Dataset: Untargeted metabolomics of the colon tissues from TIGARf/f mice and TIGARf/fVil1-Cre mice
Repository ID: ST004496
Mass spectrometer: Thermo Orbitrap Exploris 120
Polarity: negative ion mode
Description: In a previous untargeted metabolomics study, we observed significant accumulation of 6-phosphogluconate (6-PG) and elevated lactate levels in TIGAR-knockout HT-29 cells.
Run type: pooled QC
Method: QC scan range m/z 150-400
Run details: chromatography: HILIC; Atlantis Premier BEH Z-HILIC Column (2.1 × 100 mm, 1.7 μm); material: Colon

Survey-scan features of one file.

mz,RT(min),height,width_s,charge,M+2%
201.1495,0.72,1.4e4,4,-,-
243.9159,0.72,7.9e3,17,-,-
373.0446,0.72,5.0e3,15,-,-
254.9065,0.73,1.8e4,80,-,-
243.1602,0.73,5.8e3,22,-,-
385.2226,0.73,5.4e3,2,-,-
152.9862,0.73,4.6e3,5,-,-
208.9843,0.73,4.4e3,5,-,-
288.8986,0.73,4.3e3,4,-,-
255.2465,0.73,7.4e3,12,-,-
390.2725,0.73,5.3e3,4,-,-
243.1966,0.73,5.0e3,11,-,-
267.0925,0.73,4.3e3,9,-,-
281.2385,0.73,3.2e3,6,-,-
243.1795,0.74,1.7e4,7,-,-
304.9646,0.74,8.6e3,3,-,-
155.0714,0.74,6.9e3,55,-,-
333.2072,0.74,6.2e3,7,-,-
264.1588,0.74,5.7e3,9,-,-
280.1552,0.74,5.0e3,9,-,-
227.1078,0.74,4.0e3,8,-,-
169.8496,0.74,3.7e3,11,-,-
194.0823,0.74,3.2e3,4,-,-
213.1133,0.75,1.5e4,7,-,-
367.3573,0.75,4.5e3,23,-,-
312.8655,0.75,4.5e3,5,-,-
313.1647,0.75,4.3e3,9,-,-
285.9502,0.75,4.0e3,6,-,-
302.9851,0.76,2.6e4,4,-,-
300.9793,0.76,9.5e3,79,-,-
162.9029,0.76,7.7e3,4,-,-
211.1532,0.76,4.3e3,11,-,-
284.9743,0.77,8.9e3,3,-,-
224.0407,0.77,5.9e3,72,-,-
304.9397,0.77,4.6e3,3,-,-
318.7371,0.77,4.3e3,5,-,-
169.9823,0.77,3.9e3,6,-,-
317.2121,0.77,3.4e3,6,-,-
246.9811,0.78,1.6e4,57,-,-
197.1181,0.78,9.5e3,25,-,-
339.8837,0.78,7.8e3,43,-,-
269.1760,0.78,5.7e3,5,-,-
272.8831,0.78,4.3e3,13,-,-
232.9843,0.78,4.1e3,8,-,-
347.8602,0.78,3.8e3,3,-,-
222.9368,0.78,3.7e3,8,-,-
195.1028,0.78,3.5e3,3,-,-
169.0020,0.79,7.4e3,26,-,-
263.1290,0.80,7.1e3,3,-,-
368.2226,0.80,5.5e3,67,-,-
251.1289,0.80,4.7e3,10,-,-
321.1011,0.80,4.3e3,7,-,-
220.9357,0.80,4.0e3,4,-,-
227.1078,0.80,3.7e3,6,-,-
299.2228,0.81,2.1e4,9,-,-
168.9967,0.81,1.8e4,31,-,-
301.0154,0.81,1.5e4,3,-,-
225.1859,0.81,4.9e3,9,-,-
215.1289,0.81,3.8e3,4,-,-
254.1397,0.81,3.8e3,41,-,-
255.1602,0.81,3.8e3,4,-,-
311.0247,0.81,1.3e4,144,-,-
361.9201,0.81,1.3e4,57,-,-
285.1260,0.81,1.3e4,4,-,-
397.2255,0.81,5.1e3,18,-,-
347.9892,0.81,4.5e3,12,-,-
226.9979,0.81,3.3e3,9,-,-
168.9807,0.82,2.4e4,28,-,-
257.2121,0.82,5.3e3,32,-,-
335.2228,0.82,4.8e3,4,-,-
368.9301,0.82,4.3e3,3,-,-
390.8527,0.82,4.1e3,11,-,-
211.9534,0.82,3.7e3,13,-,-
168.9768,0.83,8.1e3,6,-,-
253.1062,0.83,5.9e3,8,-,-
153.0922,0.83,5.8e3,11,-,-
216.0818,0.83,5.0e3,10,-,-
264.1595,0.83,4.8e3,5,-,-
384.9288,0.83,4.7e3,17,-,-
341.1785,0.83,4.1e3,6,-,-
182.9875,0.83,3.9e3,2,-,-
353.2324,0.84,1.6e4,4,-,-
234.1580,0.84,7.3e3,50,-,-
306.0619,0.84,4.0e3,3,-,-
381.0088,0.84,4.0e3,5,-,-
187.1339,0.85,1.9e4,7,-,-
369.2277,0.85,1.7e4,6,1,-
222.1581,0.85,5.0e3,6,-,-
309.2053,0.85,4.0e3,5,-,-
242.1479,0.85,4.0e3,3,-,-
364.8946,0.85,3.8e3,10,-,-
193.0229,0.86,2.7e4,2,-,-
312.8655,0.86,4.7e3,3,-,-
267.1600,0.86,3.6e3,3,-,-
313.9465,0.87,8.6e3,75,-,-
359.2697,0.87,5.1e3,4,-,-
162.9579,0.87,4.9e3,17,-,-
248.1656,0.87,4.5e3,8,-,-
393.9788,0.87,3.8e3,8,-,-
268.9108,0.87,3.8e3,11,-,-
